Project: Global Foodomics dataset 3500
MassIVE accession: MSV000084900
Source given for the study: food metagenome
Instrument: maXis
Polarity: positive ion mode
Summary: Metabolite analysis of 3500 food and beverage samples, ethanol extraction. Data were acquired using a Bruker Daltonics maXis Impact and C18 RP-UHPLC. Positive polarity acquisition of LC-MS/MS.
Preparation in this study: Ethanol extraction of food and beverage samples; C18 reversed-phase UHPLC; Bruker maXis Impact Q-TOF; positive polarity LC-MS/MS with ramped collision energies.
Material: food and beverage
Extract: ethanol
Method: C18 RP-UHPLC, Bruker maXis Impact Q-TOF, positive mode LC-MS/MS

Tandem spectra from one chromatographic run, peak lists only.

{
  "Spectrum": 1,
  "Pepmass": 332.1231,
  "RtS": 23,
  "ms2": [[265.059,454],[228.076,1000],[219.017,466],[205.053,700],[201.008,432],[182.034,882],[171.026,540],[161.028,470],[153.031,453],[152.023,351],[146.024,332],[140.023,417],[128.023,619],[119.019,573]]
}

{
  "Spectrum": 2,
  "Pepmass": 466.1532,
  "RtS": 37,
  "ms2": [[466.154,1000],[289.128,53],[287.109,42],[200.044,61],[191.038,47],[140.067,46]]
}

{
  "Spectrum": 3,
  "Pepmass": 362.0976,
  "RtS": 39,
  "ms2": [[237.027,85],[219.017,72],[203.052,683],[200.045,69],[191.039,86],[185.043,617],[182.076,87],[181.072,1000],[177.008,101],[163.058,58],[158.997,78],[145.047,87],[138.066,73],[127.043,68]]
}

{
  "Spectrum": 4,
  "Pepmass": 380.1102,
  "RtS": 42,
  "ms2": [[315.062,34],[297.052,77],[273.051,219],[255.042,118],[237.030,82],[221.064,52],[219.020,43],[204.057,32],[203.053,1000],[200.043,31],[182.074,60],[181.072,608],[138.066,75],[137.081,26]]
}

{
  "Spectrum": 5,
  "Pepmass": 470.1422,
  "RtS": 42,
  "ms2": [[417.094,227],[399.082,72],[315.061,88],[297.051,180],[279.041,82],[273.050,187],[255.039,82],[237.029,78],[219.018,51],[209.049,64],[200.045,134],[182.074,89],[181.072,1000],[138.067,66]]
}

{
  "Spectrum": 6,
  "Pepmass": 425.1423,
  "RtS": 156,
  "ms2": [[425.142,1000],[293.097,64],[149.012,128],[131.001,85]]
}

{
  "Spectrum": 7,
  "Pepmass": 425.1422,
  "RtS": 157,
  "ms2": [[425.143,1000],[293.099,93],[149.010,103],[131.000,93]]
}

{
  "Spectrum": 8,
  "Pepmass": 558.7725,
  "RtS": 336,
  "ms2": [[500.244,22],[499.240,33],[499.140,22],[497.143,76],[479.135,38],[465.227,25],[177.056,44],[153.075,57],[152.071,558],[145.048,38],[135.063,118],[134.060,1000],[106.066,40]]
}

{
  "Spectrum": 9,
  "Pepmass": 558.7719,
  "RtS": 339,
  "ms2": [[556.354,44],[497.148,59],[479.141,54],[184.078,45],[153.073,52],[152.071,365],[135.067,98],[134.061,1000],[97.028,74]]
}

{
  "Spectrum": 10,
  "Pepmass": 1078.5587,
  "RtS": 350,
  "ms2": [[1078.555,344],[590.204,41],[453.338,71],[435.324,88],[428.158,43],[296.115,46],[266.099,36],[163.059,41],[153.074,91],[152.071,1000],[145.048,41],[135.063,64],[134.060,496],[133.050,49]]
}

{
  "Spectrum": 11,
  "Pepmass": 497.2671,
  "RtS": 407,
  "ms2": [[475.199,54],[474.202,292],[473.197,993],[458.239,125],[457.232,1000],[455.187,196],[439.222,122],[338.278,67],[337.272,360],[337.206,112],[228.979,57],[195.003,121],[136.933,57],[120.967,48]]
}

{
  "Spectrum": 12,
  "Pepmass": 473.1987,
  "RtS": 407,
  "ms2": [[473.198,149],[471.187,35],[337.274,1000],[337.201,39],[306.281,338],[263.237,33],[173.019,35],[155.008,50],[123.117,38],[121.101,39],[109.101,50],[107.085,35],[98.986,49],[95.085,76]]
}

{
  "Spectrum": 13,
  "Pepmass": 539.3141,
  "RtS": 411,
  "ms2": [[539.313,49],[509.781,44],[503.335,35],[502.328,77],[484.253,166],[483.248,1000],[474.202,39],[473.197,67],[337.276,136],[337.205,58],[184.074,75],[146.982,165],[104.108,470],[86.097,74]]
}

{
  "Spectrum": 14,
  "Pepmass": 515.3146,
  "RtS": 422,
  "ms2": [[515.313,55],[486.279,27],[485.777,45],[478.327,99],[460.251,150],[459.248,1000],[415.222,25],[314.279,34],[313.274,249],[240.099,27],[184.073,50],[146.982,185],[104.108,410],[86.098,42]]
}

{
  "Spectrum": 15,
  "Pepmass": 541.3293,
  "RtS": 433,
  "ms2": [[541.327,92],[539.320,1000],[504.348,60],[486.266,77],[485.263,548],[475.214,30],[340.294,30],[339.290,79],[337.204,34],[184.074,81],[146.983,105],[104.107,196],[86.097,35]]
}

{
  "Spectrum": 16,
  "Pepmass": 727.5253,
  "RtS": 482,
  "ms2": [[603.527,168],[602.523,395],[601.521,1000],[600.508,51],[599.505,59],[467.378,46],[377.267,308],[339.287,63],[337.275,89],[265.252,107],[263.236,64],[184.073,315],[183.043,72],[109.102,49]]
}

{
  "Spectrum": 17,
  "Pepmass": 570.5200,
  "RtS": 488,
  "ms2": [[570.519,1000],[355.339,43],[354.337,95],[201.167,83],[200.164,591],[81.073,35]]
}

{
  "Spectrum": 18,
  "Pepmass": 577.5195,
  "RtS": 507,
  "ms2": [[577.520,1000],[575.502,139],[265.250,87],[247.241,52],[239.239,105],[184.074,115],[151.150,80],[149.131,54],[135.117,76],[121.102,94],[109.104,72],[95.086,111],[93.070,79],[81.072,88]]
}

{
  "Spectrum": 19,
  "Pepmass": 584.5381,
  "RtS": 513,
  "ms2": [[584.536,1000],[558.015,48],[382.376,31],[187.152,41],[186.149,492]]
}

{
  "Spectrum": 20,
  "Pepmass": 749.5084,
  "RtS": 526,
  "ms2": [[749.508,901],[624.500,253],[623.501,714],[602.525,209],[601.523,240],[576.504,162],[575.504,385],[469.272,128],[340.294,146],[339.291,154],[309.298,162],[308.294,172],[184.073,623],[148.998,1000]]
}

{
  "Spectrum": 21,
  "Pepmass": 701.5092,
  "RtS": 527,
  "ms2": [[659.286,134],[603.531,132],[601.518,86],[600.514,141],[577.516,125],[576.505,351],[575.502,1000],[573.485,97],[337.271,78],[313.275,95],[265.250,78],[263.236,105],[239.237,76],[184.073,441]]
}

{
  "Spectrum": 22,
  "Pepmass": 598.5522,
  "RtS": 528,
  "ms2": [[598.552,1000],[596.286,42],[595.283,196],[535.265,25],[382.368,53],[271.238,17],[201.169,55],[200.165,497],[182.154,19]]
}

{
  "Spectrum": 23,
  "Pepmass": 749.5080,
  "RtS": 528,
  "ms2": [[749.510,1000],[624.504,279],[623.503,632],[602.526,139],[601.518,363],[577.515,131],[576.508,229],[575.505,342],[339.290,238],[313.275,131],[309.297,248],[308.295,172],[184.073,623],[148.997,955]]
}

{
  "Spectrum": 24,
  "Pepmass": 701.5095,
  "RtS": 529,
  "ms2": [[603.539,104],[601.521,71],[600.518,77],[577.512,107],[576.507,437],[575.504,1000],[573.491,110],[337.275,91],[313.274,75],[306.279,84],[263.237,65],[184.074,638],[183.042,80],[95.087,65]]
}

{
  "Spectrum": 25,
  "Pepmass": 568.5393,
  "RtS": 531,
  "ms2": [[568.542,1000],[551.523,23],[382.368,44],[327.340,50],[311.314,54],[310.312,187],[309.330,40],[299.308,30],[283.282,52],[282.280,176],[281.297,26],[184.170,66],[171.157,55],[170.154,507]]
}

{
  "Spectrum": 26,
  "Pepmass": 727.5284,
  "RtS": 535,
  "ms2": [[603.529,136],[602.523,439],[601.519,1000],[600.506,42],[599.503,94],[339.290,70],[337.274,87],[265.253,78],[263.238,79],[184.074,463],[183.042,83],[148.998,64],[135.116,46],[95.086,44]]
}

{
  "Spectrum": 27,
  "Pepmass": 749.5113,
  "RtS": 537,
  "ms2": [[749.510,859],[625.514,109],[624.503,311],[623.502,699],[621.484,104],[605.545,125],[602.523,168],[601.519,311],[577.515,104],[575.505,174],[309.300,194],[308.295,178],[184.073,317],[148.998,1000]]
}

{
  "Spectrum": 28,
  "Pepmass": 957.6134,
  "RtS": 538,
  "ms2": [[617.504,76],[616.503,341],[615.500,769],[598.490,125],[597.489,271],[339.286,70],[338.278,233],[337.274,1000],[336.262,150],[335.259,731],[263.235,66],[262.225,53],[261.221,329],[243.211,75]]
}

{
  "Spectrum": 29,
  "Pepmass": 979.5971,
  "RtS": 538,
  "ms2": [[979.596,1000],[976.552,7],[700.361,11],[699.357,22],[683.364,16],[683.322,6],[635.534,6],[633.493,7],[617.509,7],[355.283,8],[353.267,8],[339.288,14],[337.274,27],[335.258,8]]
}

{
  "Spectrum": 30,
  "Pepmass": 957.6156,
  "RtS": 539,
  "ms2": [[617.503,70],[616.502,322],[615.498,791],[598.492,138],[597.489,288],[339.287,75],[338.277,210],[337.274,1000],[336.260,166],[335.259,836],[263.236,66],[262.224,66],[261.220,375],[243.210,71]]
}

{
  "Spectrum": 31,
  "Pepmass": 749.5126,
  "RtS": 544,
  "ms2": [[749.508,675],[747.499,170],[624.505,270],[623.500,573],[621.485,171],[602.520,150],[601.520,328],[577.520,78],[469.270,76],[385.273,353],[309.298,87],[308.294,78],[184.073,306],[148.998,1000]]
}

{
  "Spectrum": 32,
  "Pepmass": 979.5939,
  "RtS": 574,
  "ms2": [[979.597,1000],[700.365,10],[699.354,35],[353.273,8],[262.222,7],[261.223,8]]
}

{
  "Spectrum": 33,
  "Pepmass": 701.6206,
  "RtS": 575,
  "ms2": [[666.601,99],[665.599,196],[576.509,49],[575.504,117],[402.356,93],[401.353,306],[386.334,32],[385.330,222],[384.327,765],[355.300,78],[185.076,48],[184.073,1000],[131.085,31],[105.071,27]]
}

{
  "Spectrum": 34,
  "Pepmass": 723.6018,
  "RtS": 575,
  "ms2": [[723.601,1000],[602.520,50],[601.520,212],[598.489,24],[597.485,45],[576.509,11],[575.503,28],[339.289,13],[337.275,13],[265.254,14],[263.238,16],[183.043,12],[148.997,70],[95.086,11]]
}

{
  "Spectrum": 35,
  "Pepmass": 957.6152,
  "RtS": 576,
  "ms2": [[957.609,97],[682.351,138],[681.348,451],[618.616,156],[354.275,153],[353.270,473],[336.262,125],[335.260,450],[264.269,179],[262.226,206],[261.221,1000],[243.211,193],[163.040,112],[149.130,88]]
}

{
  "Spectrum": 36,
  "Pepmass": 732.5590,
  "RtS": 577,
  "ms2": [[693.530,50],[604.533,128],[603.528,372],[602.525,87],[589.482,89],[573.486,49],[570.511,65],[553.503,72],[552.499,225],[298.272,71],[280.263,91],[262.254,84],[185.079,58],[184.074,1000]]
}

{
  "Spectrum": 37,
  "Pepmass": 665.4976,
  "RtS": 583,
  "ms2": [[665.499,1000],[663.479,37],[662.470,17],[409.258,34],[353.231,39]]
}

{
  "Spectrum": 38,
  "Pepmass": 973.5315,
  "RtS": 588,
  "ms2": [[804.558,22],[795.494,39],[794.492,117],[793.489,211],[631.469,24],[400.110,20],[399.106,98],[237.072,22],[164.041,129],[163.039,1000],[145.029,31],[135.045,21]]
}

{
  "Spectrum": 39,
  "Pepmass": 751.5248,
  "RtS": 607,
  "ms2": [[751.524,771],[749.509,199],[626.520,237],[625.518,527],[624.505,59],[623.500,142],[604.537,150],[603.536,271],[578.522,273],[577.521,636],[469.269,157],[265.251,79],[184.073,483],[148.998,1000]]
}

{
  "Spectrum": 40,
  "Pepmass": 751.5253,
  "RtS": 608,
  "ms2": [[751.524,799],[749.507,166],[627.521,72],[626.521,239],[625.517,565],[623.501,115],[604.540,164],[603.535,300],[578.523,207],[577.520,510],[469.269,163],[265.253,99],[184.073,399],[148.997,1000]]
}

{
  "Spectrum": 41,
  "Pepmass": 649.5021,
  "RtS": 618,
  "ms2": [[649.502,1000],[647.483,207],[646.472,12],[393.260,40],[391.248,13],[338.238,21],[337.237,76],[335.221,13],[313.274,18]]
}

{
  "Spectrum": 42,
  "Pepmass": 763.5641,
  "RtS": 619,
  "ms2": [[761.585,24],[760.589,39],[579.525,82],[578.523,377],[577.520,1000],[575.501,27],[339.290,32],[313.274,41],[265.253,36],[239.238,47],[185.077,30],[184.074,447],[183.042,54],[95.086,20]]
}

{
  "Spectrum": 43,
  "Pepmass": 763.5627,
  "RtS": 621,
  "ms2": [[760.587,26],[579.524,92],[578.522,363],[577.519,1000],[575.503,27],[339.288,34],[313.273,52],[265.252,56],[239.236,57],[185.077,41],[184.073,413],[183.041,44],[109.102,22]]
}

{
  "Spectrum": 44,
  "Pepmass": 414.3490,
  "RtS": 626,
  "ms2": [[414.349,227],[205.123,36],[192.113,26],[191.107,240],[177.089,43],[175.071,24],[165.090,26],[152.081,112],[151.075,1000],[150.067,192],[138.068,22],[123.082,32]]
}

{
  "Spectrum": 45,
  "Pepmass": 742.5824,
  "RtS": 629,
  "ms2": [[601.522,256],[544.512,197],[415.037,199],[359.028,406],[308.295,320],[306.280,207],[299.061,657],[281.051,233],[263.255,214],[262.253,1000],[225.042,204],[184.073,564],[167.056,211],[149.045,282]]
}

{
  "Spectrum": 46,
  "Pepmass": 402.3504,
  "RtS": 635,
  "ms2": [[402.350,455],[191.107,64],[178.093,117],[177.091,674],[163.077,64],[150.067,194],[149.098,34],[149.060,59],[138.067,467],[137.060,1000],[136.052,341],[124.053,37],[121.066,70],[109.067,39]]
}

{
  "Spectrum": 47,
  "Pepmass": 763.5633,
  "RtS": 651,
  "ms2": [[579.525,91],[578.523,393],[577.520,1000],[575.502,27],[339.290,31],[313.274,47],[265.254,40],[239.237,41],[184.074,114],[183.041,40],[109.102,22]]
}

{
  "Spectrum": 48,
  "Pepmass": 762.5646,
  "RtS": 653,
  "ms2": [[579.528,78],[578.523,386],[577.519,1000],[575.505,26],[339.292,30],[313.277,37],[265.254,37],[239.238,50],[184.074,154],[183.041,48],[95.087,23]]
}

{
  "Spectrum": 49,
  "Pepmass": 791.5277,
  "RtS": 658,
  "ms2": [[791.526,140],[606.546,25],[605.543,122],[604.538,496],[603.535,1000],[340.293,21],[339.290,74],[266.258,26],[265.252,97],[247.243,33],[184.073,35],[183.041,61],[135.117,26]]
}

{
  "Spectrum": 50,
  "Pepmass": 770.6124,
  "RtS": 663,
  "ms2": [[752.597,96],[628.540,141],[627.532,241],[603.534,154],[590.552,209],[573.547,147],[572.542,313],[560.541,80],[341.303,83],[280.263,128],[263.255,242],[262.253,1000],[250.253,129],[184.073,388]]
}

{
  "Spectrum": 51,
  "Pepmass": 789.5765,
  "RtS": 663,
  "ms2": [[787.601,28],[786.599,30],[605.544,89],[604.539,397],[603.536,1000],[602.521,26],[601.520,46],[577.517,31],[340.293,26],[339.290,77],[265.252,75],[185.077,28],[184.073,364],[183.041,51]]
}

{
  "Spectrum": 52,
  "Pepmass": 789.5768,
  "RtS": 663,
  "ms2": [[786.598,28],[605.541,111],[604.539,375],[603.536,1000],[602.525,28],[601.520,46],[577.522,30],[339.289,76],[265.252,118],[247.243,39],[185.077,50],[184.073,458],[183.042,58],[135.117,37]]
}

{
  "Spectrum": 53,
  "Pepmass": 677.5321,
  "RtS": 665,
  "ms2": [[677.533,1000],[675.522,23],[674.520,11],[552.509,33],[551.506,80],[549.485,21],[422.295,10],[421.292,10],[365.268,37],[341.304,13],[339.252,15],[337.277,16],[123.119,13],[95.089,12]]
}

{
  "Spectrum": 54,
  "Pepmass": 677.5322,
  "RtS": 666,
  "ms2": [[677.533,1000],[617.513,29],[578.528,17],[552.504,42],[551.506,134],[421.292,30],[366.272,18],[365.266,117],[339.246,23],[337.279,22],[313.272,23],[239.237,26],[109.103,18],[95.088,19]]
}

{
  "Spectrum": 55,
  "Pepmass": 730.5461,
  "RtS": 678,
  "ms2": [[727.515,32],[605.543,99],[604.539,390],[603.535,1000],[601.517,53],[339.290,118],[265.253,137],[247.242,41],[183.042,62],[148.997,34],[135.117,46],[121.101,33],[109.102,28],[95.087,31]]
}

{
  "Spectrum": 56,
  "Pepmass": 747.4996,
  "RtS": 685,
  "ms2": [[747.496,129],[626.519,161],[625.517,657],[623.502,48],[621.487,85],[605.544,42],[604.539,167],[603.535,542],[577.520,71],[469.271,146],[265.254,96],[247.242,39],[167.008,44],[148.998,1000]]
}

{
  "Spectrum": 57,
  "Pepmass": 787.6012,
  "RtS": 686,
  "ms2": [[787.602,232],[786.053,72],[785.546,93],[785.455,49],[649.519,82],[605.539,66],[604.539,445],[603.535,1000],[577.517,67],[339.289,60],[265.252,85],[187.036,302],[184.074,374],[183.041,62]]
}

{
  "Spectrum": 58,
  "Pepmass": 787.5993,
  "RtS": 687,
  "ms2": [[787.602,190],[786.051,67],[785.620,99],[785.559,82],[649.519,84],[605.545,83],[604.539,376],[603.536,1000],[601.517,70],[577.517,89],[339.290,94],[265.253,86],[187.037,363],[184.073,439]]
}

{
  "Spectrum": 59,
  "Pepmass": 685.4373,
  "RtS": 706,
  "ms2": [[685.437,1000]]
}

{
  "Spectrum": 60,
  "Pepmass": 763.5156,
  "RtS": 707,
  "ms2": [[763.510,78],[761.631,117],[719.463,106],[627.537,117],[622.491,68],[621.487,190],[599.504,124],[578.524,65],[577.521,131],[184.074,54],[164.009,158],[120.967,79],[102.074,78],[101.072,1000]]
}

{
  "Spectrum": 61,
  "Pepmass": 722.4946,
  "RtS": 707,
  "ms2": [[686.440,234],[685.437,1000],[664.458,142],[663.455,262],[608.396,152],[607.392,384],[599.503,152],[578.523,48],[577.520,126],[552.334,143],[551.330,374],[496.270,72],[495.268,288],[148.998,259]]
}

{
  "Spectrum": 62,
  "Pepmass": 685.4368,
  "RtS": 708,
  "ms2": [[685.437,1000]]
}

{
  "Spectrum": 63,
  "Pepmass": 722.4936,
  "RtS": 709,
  "ms2": [[686.441,264],[685.437,1000],[664.457,124],[663.454,221],[608.395,114],[607.391,303],[600.503,59],[599.503,229],[577.521,207],[552.333,108],[551.330,301],[496.268,68],[495.267,272],[148.998,399]]
}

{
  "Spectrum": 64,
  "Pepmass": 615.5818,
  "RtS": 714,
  "ms2": [[615.582,1000],[612.532,32]]
}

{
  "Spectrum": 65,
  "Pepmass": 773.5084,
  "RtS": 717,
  "ms2": [[773.511,1000],[771.497,91],[770.506,41],[631.571,42],[629.540,111],[628.541,73],[604.542,75],[603.534,174],[491.251,112],[469.273,115],[341.306,59],[327.227,103],[195.004,58],[184.073,38]]
}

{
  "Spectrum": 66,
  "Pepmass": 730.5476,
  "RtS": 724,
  "ms2": [[727.514,72],[686.438,70],[605.542,125],[604.539,404],[603.535,1000],[601.512,80],[579.531,32],[340.295,32],[339.290,108],[265.253,108],[247.241,51],[183.041,42],[148.996,66],[135.117,48]]
}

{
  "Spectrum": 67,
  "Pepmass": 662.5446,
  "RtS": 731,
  "ms2": [[662.543,1000],[551.328,160],[545.457,166],[523.473,162],[495.268,188],[467.414,184],[433.332,137],[411.347,299],[405.302,208],[355.287,152],[311.292,236]]
}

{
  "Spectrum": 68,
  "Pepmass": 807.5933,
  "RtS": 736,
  "ms2": [[807.596,1000],[805.542,38],[804.543,48],[745.479,62],[622.493,33],[621.493,92],[525.340,33],[524.328,54],[523.321,141],[184.073,174],[146.982,48]]
}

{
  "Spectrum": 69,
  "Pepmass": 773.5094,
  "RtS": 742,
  "ms2": [[773.507,1000],[771.576,63],[771.492,49],[629.545,58],[603.536,42],[491.252,152],[469.272,102],[328.228,40],[327.233,95],[195.000,39],[184.072,40],[170.979,42]]
}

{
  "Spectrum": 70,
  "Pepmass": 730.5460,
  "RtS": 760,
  "ms2": [[727.523,56],[686.441,56],[605.542,113],[604.540,391],[603.534,1000],[601.521,64],[339.289,155],[266.255,48],[265.253,158],[247.246,53],[183.042,51],[148.996,46],[135.117,41],[109.102,46]]
}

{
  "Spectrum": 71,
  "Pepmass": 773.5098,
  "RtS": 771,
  "ms2": [[773.508,1000],[771.498,44],[603.538,40],[492.254,37],[491.255,101],[470.270,43],[469.271,64],[328.229,43],[327.228,103],[195.005,21],[184.072,24],[170.980,84]]
}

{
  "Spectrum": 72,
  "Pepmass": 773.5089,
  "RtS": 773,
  "ms2": [[773.509,1000],[771.494,54],[628.532,19],[603.537,31],[492.258,17],[491.254,109],[470.270,20],[469.271,112],[435.224,29],[339.288,15],[328.235,17],[327.227,110],[195.006,28],[170.981,62]]
}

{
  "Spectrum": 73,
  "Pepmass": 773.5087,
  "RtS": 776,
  "ms2": [[773.508,1000],[771.613,12],[771.487,34],[770.476,12],[603.542,15],[492.256,39],[491.252,136],[470.279,31],[469.269,74],[328.228,23],[327.228,117],[195.004,24],[184.071,18],[170.978,37]]
}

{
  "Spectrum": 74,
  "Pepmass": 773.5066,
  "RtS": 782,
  "ms2": [[773.508,1000],[771.497,35],[770.606,11],[629.548,9],[628.539,11],[492.251,28],[491.253,83],[470.273,16],[469.267,77],[435.221,11],[328.228,22],[327.227,93],[195.004,24],[170.980,43]]
}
